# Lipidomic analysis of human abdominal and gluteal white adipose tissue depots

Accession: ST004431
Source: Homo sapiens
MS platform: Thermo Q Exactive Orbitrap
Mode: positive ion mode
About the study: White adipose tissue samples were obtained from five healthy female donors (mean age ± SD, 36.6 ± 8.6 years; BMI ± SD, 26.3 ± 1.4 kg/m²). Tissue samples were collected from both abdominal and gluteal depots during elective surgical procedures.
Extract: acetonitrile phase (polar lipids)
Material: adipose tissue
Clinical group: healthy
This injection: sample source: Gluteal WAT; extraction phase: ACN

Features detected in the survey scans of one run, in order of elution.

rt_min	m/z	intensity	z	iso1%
7.56	496.5104	5.7e4	-	-
7.56	356.3896	5.1e4	-	-
7.56	419.7762	4.8e4	-	-
7.56	284.9108	4.3e4	-	-
7.60	505.3525	5.0e4	-	-
7.60	374.8402	4.8e4	-	-
7.60	504.3222	4.5e4	-	-
7.64	448.3922	4.4e5	-	-
7.64	752.5249	1.6e5	-	-
7.64	431.3532	1.6e5	-	-
7.64	427.3793	1.5e5	-	-
7.64	472.4379	1.1e5	-	-
7.64	828.5559	1.1e5	-	-
7.64	444.4062	1.0e5	-	-
7.64	556.3655	9.3e4	-	-
7.64	582.3814	7.2e4	-	-
7.64	561.3205	6.7e4	-	-
7.64	311.2573	6.1e4	-	-
7.64	558.8583	5.6e4	-	-
7.64	341.2696	4.4e4	-	-
7.69	587.3366	5.8e4	-	-
7.69	589.8391	4.9e4	-	-
7.69	373.9010	4.8e4	-	-
7.74	778.5402	3.1e5	1	56
7.74	506.4222	3.0e5	1	37
7.74	661.5296	2.8e5	1	45
7.74	470.4217	1.2e5	-	-
7.74	307.1909	1.0e5	-	-
7.74	334.8764	5.4e4	-	-
7.74	408.9202	4.8e4	-	-
7.74	432.3331	4.7e4	-	-
7.74	561.8662	4.6e4	-	-
7.74	442.1264	3.4e4	-	-
7.78	800.5819	1.8e5	1	54
7.78	641.8394	6.9e4	-	-
7.78	283.2272	5.1e4	-	-
7.78	514.3775	4.5e4	-	-
7.78	708.8220	4.1e4	-	-
7.78	282.2799	3.8e4	-	-
7.83	414.4318	2.4e5	1	28
7.83	425.3641	1.7e5	1	32
7.83	499.3209	1.2e5	1	37
7.83	475.3108	5.2e4	-	-
7.83	463.3200	5.2e4	-	-
7.83	360.8513	4.7e4	-	-
7.83	520.3341	4.5e4	-	-
7.87	461.3640	4.7e5	-	-
7.87	790.5604	1.2e5	1	54
7.87	626.5378	5.1e4	-	-
7.87	598.4453	4.7e4	-	-
7.92	804.5557	4.3e5	1	50
7.92	687.5453	1.1e5	-	-
7.92	628.8608	4.0e4	-	-
7.96	802.5967	1.2e5	1	44
7.96	352.3582	7.9e4	-	-
7.96	770.8525	4.8e4	-	-
8.05	808.5144	4.3e5	1	45
8.05	478.8451	6.5e4	-	-
8.05	513.3897	5.0e4	-	-
8.05	760.8239	4.3e4	-	-
8.10	490.4034	5.2e5	1	37
8.10	854.5710	3.3e5	1	59
8.10	870.6022	1.4e5	1	65
8.10	287.2225	4.9e4	-	-
8.14	530.4429	2.8e5	1	36
8.14	545.3830	1.2e5	-	-
8.14	568.4590	8.7e4	-	-
8.14	359.2056	8.4e4	-	-
8.14	516.3951	7.4e4	-	-
8.14	911.6606	6.2e4	-	-
8.14	726.0243	5.5e4	-	-
8.14	645.4718	5.5e4	-	-
8.14	252.0507	4.3e4	-	-
8.19	625.5210	5.0e5	1	45
8.19	355.2849	4.9e5	1	19
8.19	881.5171	4.4e5	1	47
8.19	885.5511	4.3e5	1	53
8.19	599.5052	3.6e5	-	-
8.19	929.5149	3.4e5	1	50
8.19	859.5353	3.1e5	-	-
8.19	903.5029	2.3e5	-	-
8.19	997.5025	1.1e5	-	-
8.19	558.4746	8.1e4	-	-
8.19	562.5684	7.5e4	-	-
8.19	446.8891	7.4e4	-	-
8.19	395.2890	5.5e4	-	-
8.19	526.8654	5.1e4	-	-
8.23	762.5449	1.8e5	1	49
8.23	686.1835	1.7e5	-	-
8.23	834.5304	1.5e5	1	47
8.28	766.5410	1.5e5	-	-
8.28	355.0705	6.4e4	-	-
8.32	878.5735	3.5e5	1	49
8.32	467.3178	3.5e5	1	27
8.32	734.4983	3.2e5	1	46
8.32	462.3628	2.2e5	-	-
8.32	445.3362	1.2e5	-	-
8.32	883.5291	8.7e4	-	-
8.32	654.2486	8.5e4	-	-
8.32	417.8041	5.2e4	-	-
8.37	784.5143	3.1e5	1	40
8.37	852.5577	1.4e5	-	-
8.37	601.5228	1.1e5	-	-
8.37	490.3935	8.8e4	-	-
8.37	353.2692	6.2e4	-	-
8.41	546.4895	2.2e5	1	36
8.41	765.5144	1.4e5	-	-
8.41	261.1119	6.4e4	-	-
8.41	362.2908	5.6e4	-	-
8.41	505.3533	4.5e4	-	-
8.46	726.5059	1.8e5	-	-
8.46	497.3617	1.2e5	-	-
8.46	776.5800	8.5e4	-	-
8.46	628.4991	6.2e4	-	-
8.46	385.1547	6.2e4	-	-
8.46	557.4148	5.2e4	-	-
8.50	576.4670	4.7e5	1	35
8.50	569.3650	2.4e5	1	29
8.50	802.5375	2.0e5	-	-
8.50	738.5449	1.7e5	1	52
8.50	791.5299	1.6e5	-	-
8.50	742.5392	1.4e5	1	54
8.50	475.3796	8.9e4	-	-
8.50	252.2176	5.0e4	-	-
8.50	411.1200	4.6e4	-	-
8.54	782.4977	3.1e5	1	48
8.54	804.4772	1.2e5	-	-
8.54	856.5867	1.1e5	-	-
8.54	585.3599	1.0e5	-	-
8.54	365.2783	4.9e4	-	-
8.59	569.3861	4.0e5	1	28
8.59	978.8351	2.9e5	1	74
8.59	564.4305	2.8e5	-	-
8.59	971.7327	2.3e5	-	-
8.59	999.7666	1.7e5	-	-
8.59	267.1722	9.3e4	-	-
8.59	592.4619	8.9e4	-	-
8.59	271.1902	5.4e4	-	-
8.63	847.6049	1.9e5	-	-
8.63	272.9451	9.6e4	-	-
8.63	270.2149	5.6e4	-	-
8.63	481.2853	5.5e4	-	-
8.63	494.3546	4.5e4	-	-
8.63	285.2986	4.2e4	-	-
8.68	752.5216	5.1e5	1	42
8.68	820.5100	6.7e4	-	-
8.68	337.2358	6.5e4	-	-
8.68	370.2957	6.1e4	-	-
8.68	770.8524	5.1e4	-	-
8.72	494.5672	2.6e5	1	41
8.72	828.5531	2.5e5	1	50
8.72	339.2899	1.9e5	-	-
8.72	792.5814	1.7e5	-	-
8.72	788.5636	1.4e5	-	-
8.72	764.5596	1.2e5	-	-
8.72	756.4839	1.2e5	-	-
8.72	846.5249	1.0e5	-	-
8.72	479.2629	5.5e4	-	-
8.72	640.8359	5.4e4	-	-
8.72	295.2123	5.2e4	-	-
8.72	283.2271	4.8e4	-	-
8.77	738.5087	1.8e5	-	-
8.77	874.5579	8.3e4	-	-
8.77	830.4943	7.4e4	-	-
8.77	802.5950	6.5e4	-	-
8.77	378.9012	6.3e4	-	-
8.77	363.3111	5.8e4	-	-
8.77	452.2349	5.4e4	-	-
8.77	424.2033	5.2e4	-	-
8.77	509.3256	4.9e4	-	-
8.77	558.8587	4.8e4	-	-
8.82	810.5295	3.1e5	1	53
8.82	755.5593	2.4e5	-	-
8.82	698.5008	1.2e5	-	-
8.82	628.5528	1.1e5	-	-
8.82	727.5776	1.0e5	-	-
8.82	389.5890	7.8e4	-	-
8.82	372.0668	7.2e4	-	-
8.82	408.9198	5.4e4	-	-
8.82	654.5680	4.7e4	-	-
8.86	742.5637	3.9e5	-	-
8.86	302.2332	5.9e4	-	-
8.86	538.5574	5.8e4	-	-
8.90	409.3111	3.4e5	-	-
8.90	374.0639	7.6e4	-	-
8.90	511.3777	7.0e4	-	-
8.90	560.8731	5.4e4	-	-
8.90	270.3161	4.9e4	-	-
8.90	328.2571	4.6e4	-	-
8.90	409.2724	4.4e4	-	-
8.95	802.5373	5.5e5	1	58
8.95	481.4740	1.0e5	-	-
8.95	429.2613	6.3e4	-	-
8.95	341.2692	4.7e4	-	-
8.99	677.5608	4.7e5	1	48
8.99	785.5822	2.1e5	-	-
8.99	299.1108	1.5e5	-	-
8.99	256.9627	6.3e4	-	-
8.99	317.1157	6.3e4	-	-
8.99	349.0609	5.0e4	-	-
9.04	714.5082	1.8e5	1	46
9.04	812.5455	1.4e5	-	-
9.04	302.1450	1.1e5	-	-
9.04	291.2536	1.1e5	-	-
9.04	702.8652	8.9e4	-	-
9.04	615.4885	5.9e4	-	-
9.04	562.8185	5.8e4	-	-
9.04	782.6456	5.3e4	-	-
9.08	688.5278	1.4e5	-	-
9.08	270.9783	1.0e5	-	-
9.08	417.3467	6.4e4	-	-
9.08	375.8448	5.7e4	-	-
9.08	412.8540	5.2e4	-	-
9.08	411.1201	4.9e4	-	-
9.13	711.5424	5.1e5	1	38
9.13	742.5387	5.8e4	-	-
9.13	770.8513	5.0e4	-	-
9.13	376.2704	4.9e4	-	-
9.13	385.2351	4.7e4	-	-
9.17	301.1417	5.7e5	-	-
9.17	335.1260	4.2e5	1	23
9.17	351.1001	1.5e5	-	-
9.17	556.8614	1.5e5	-	-
9.17	774.5271	1.2e5	-	-
9.17	790.5371	8.7e4	-	-
9.17	427.2657	7.6e4	-	-
9.17	340.9321	5.2e4	-	-
9.17	719.8557	5.1e4	-	-
9.22	924.2716	5.9e5	1	90
9.22	764.5248	2.3e5	1	57
9.22	372.1367	1.0e5	-	-
9.22	704.0106	5.5e4	-	-
9.26	880.5924	5.1e5	1	55
9.26	738.5087	4.7e5	1	40
9.26	858.5270	4.5e5	1	58
9.26	715.5766	2.5e5	-	-
9.26	885.5484	1.7e5	-	-
9.26	786.6009	9.6e4	-	-
9.31	822.6020	2.0e5	1	61
9.31	314.1474	1.1e5	-	-
9.31	268.2124	7.4e4	-	-
9.35	714.5445	4.3e5	1	51
9.35	794.5702	3.5e5	1	53
9.35	719.5717	1.8e5	-	-
9.35	356.3893	7.0e4	-	-
9.35	626.5373	6.7e4	-	-
9.35	494.3539	6.5e4	-	-
9.35	610.5780	6.5e4	-	-
9.35	502.4108	5.9e4	-	-
9.35	448.3518	5.6e4	-	-
9.35	298.2463	5.5e4	-	-
9.35	287.1491	5.4e4	-	-
9.40	999.5173	5.8e5	1	56
9.40	854.5697	3.8e5	1	54
9.40	383.3161	3.1e5	-	-
9.40	1067.5051	2.6e5	-	-
9.40	740.5240	2.5e5	-	-
9.40	1016.5078	2.0e5	1	56
9.40	955.7586	1.9e5	-	-
9.40	950.8030	1.3e5	-	-
9.40	1051.4813	1.3e5	-	-
9.40	858.6018	1.0e5	-	-
9.40	269.2481	9.7e4	-	-
9.40	683.3678	7.2e4	-	-
9.40	257.1906	6.9e4	-	-
9.40	752.6043	6.4e4	-	-
9.40	341.2330	6.4e4	-	-
9.40	530.4426	5.7e4	-	-
9.44	558.4737	4.5e5	1	38
9.44	640.5884	3.0e5	1	41
9.44	586.5048	1.0e5	-	-
9.44	328.0821	8.8e4	-	-
9.44	304.1550	8.7e4	-	-
9.44	612.5576	7.8e4	-	-
9.44	488.3596	6.8e4	-	-
9.44	475.3108	6.3e4	-	-
9.44	497.4252	5.4e4	-	-
9.49	592.4584	4.8e5	-	-
9.49	585.3564	3.4e5	-	-
9.49	577.5199	1.9e5	-	-
9.49	433.3677	1.4e5	-	-
9.49	371.1017	9.0e4	-	-
9.49	939.6900	8.6e4	-	-
9.49	404.3016	8.0e4	-	-
9.49	289.2744	5.8e4	-	-
9.53	806.4932	3.9e5	1	53
9.53	828.4751	1.6e5	-	-
9.53	277.1289	1.0e5	-	-
9.53	504.8605	8.0e4	-	-
9.53	494.8304	5.1e4	-	-
9.58	856.5083	3.3e5	1	52
9.58	717.5613	1.3e5	-	-
9.58	426.8425	6.8e4	-	-
9.58	284.8703	6.3e4	-	-
9.58	572.8478	5.4e4	-	-
9.58	470.3335	5.3e4	-	-
9.63	860.5421	2.3e5	-	-
9.63	389.5886	8.5e4	-	-
9.63	422.8824	7.9e4	-	-
9.63	505.8647	6.9e4	-	-
9.67	675.4149	1.1e5	-	-
9.67	439.1511	9.0e4	-	-
9.71	644.4948	7.1e4	-	-
9.76	898.5549	4.3e5	1	44
9.76	846.5416	3.5e5	1	59
9.76	854.4903	3.4e5	-	-
9.76	778.0630	2.9e5	-	-
9.76	814.5707	2.8e5	-	-
9.76	817.5592	2.6e5	2	123
9.76	774.5430	2.6e5	-	-
9.76	702.5396	2.1e5	-	-
9.76	421.3361	1.4e5	-	-
9.76	586.5414	1.2e5	-	-
9.76	432.2815	1.0e5	-	-
9.76	850.7867	8.1e4	-	-
9.81	889.5286	5.6e5	1	39
9.81	769.0538	4.4e5	-	-
9.81	755.0376	3.6e5	-	-
9.81	940.5268	3.5e5	1	53
9.81	739.5977	3.2e5	-	-
9.81	603.5354	3.0e5	-	-
9.81	862.5073	2.4e5	-	-
9.81	929.5193	2.0e5	-	-
9.81	922.4769	1.9e5	-	-
9.81	813.4974	1.6e5	-	-
9.81	776.6043	1.3e5	-	-
9.81	330.2640	1.3e5	-	-
9.81	469.3938	9.3e4	-	-
9.81	682.5995	7.9e4	-	-
9.85	861.5329	4.2e5	-	-
9.85	828.6157	3.3e5	1	32
9.85	856.5830	2.6e5	1	36
9.85	845.5060	2.1e5	-	-
9.85	956.7603	1.5e5	-	-
9.85	300.2024	1.1e5	-	-
9.85	309.2060	1.0e5	-	-
9.85	306.2431	8.6e4	-	-
9.90	778.5741	5.2e5	1	57
9.90	385.3467	3.7e5	-	-
9.90	532.4711	2.2e5	-	-
9.90	285.2426	1.1e5	-	-
9.90	312.2536	8.3e4	-	-
9.94	806.0614	4.3e5	1	80
9.94	802.5607	1.6e5	-	-
9.94	273.2623	1.4e5	-	-
9.94	773.5478	1.1e5	-	-
9.99	942.5425	2.1e5	-	-
9.99	757.0557	2.0e5	-	-
9.99	751.5426	1.3e5	-	-
9.99	269.2478	8.3e4	-	-
9.99	411.1727	8.2e4	-	-
10.03	864.5180	5.2e5	-	-
10.03	838.5628	4.9e5	-	-
10.03	1159.3320	4.3e5	2	165
10.03	823.5422	4.1e5	-	-
10.03	758.4392	4.0e5	-	-
10.03	878.5207	3.7e5	-	-
10.03	815.0446	3.6e5	-	-
10.03	891.5437	3.4e5	-	-
10.03	710.5146	3.2e5	-	-
10.03	1172.3392	3.1e5	-	-
10.03	757.8970	2.5e5	-	-
10.03	881.5029	2.1e5	-	-
10.03	933.5172	1.7e5	-	-
10.03	742.0628	1.7e5	-	-
10.03	843.5245	1.6e5	-	-
10.03	842.5250	1.1e5	-	-
10.03	288.2537	9.7e4	-	-
10.08	522.5983	4.1e5	1	38
10.08	900.5037	3.9e5	1	61
10.08	984.5136	3.0e5	1	76
10.08	771.0659	2.9e5	-	-
10.08	1052.5013	1.8e5	-	-
10.08	906.4964	1.7e5	1	66
10.08	313.2377	1.3e5	-	-
10.08	851.5078	1.2e5	-	-
10.08	353.2687	1.0e5	-	-
10.08	647.3831	9.1e4	-	-
10.08	260.1575	8.7e4	-	-
10.08	573.4919	8.4e4	-	-
10.12	816.5636	4.1e5	-	-
10.12	784.4869	4.0e5	-	-
10.12	923.4893	1.5e5	-	-
10.12	259.1327	9.4e4	-	-
10.12	251.0002	8.0e4	-	-
10.17	998.2879	5.3e5	1	95
10.17	776.5454	3.3e5	1	75
10.17	739.5751	2.5e5	-	-
10.17	255.1592	9.0e4	-	-
10.17	340.3943	8.8e4	-	-
10.17	586.5412	8.2e4	-	-
10.17	552.1970	7.4e4	-	-
10.21	756.5917	3.4e5	1	42
10.26	906.6083	2.7e5	-	-
10.26	736.5310	2.4e5	-	-
10.26	700.5749	2.0e5	-	-
10.26	519.4395	1.6e5	-	-
10.26	488.8732	1.5e5	-	-
10.30	730.5753	5.7e5	1	49
10.30	764.5204	3.9e5	1	50
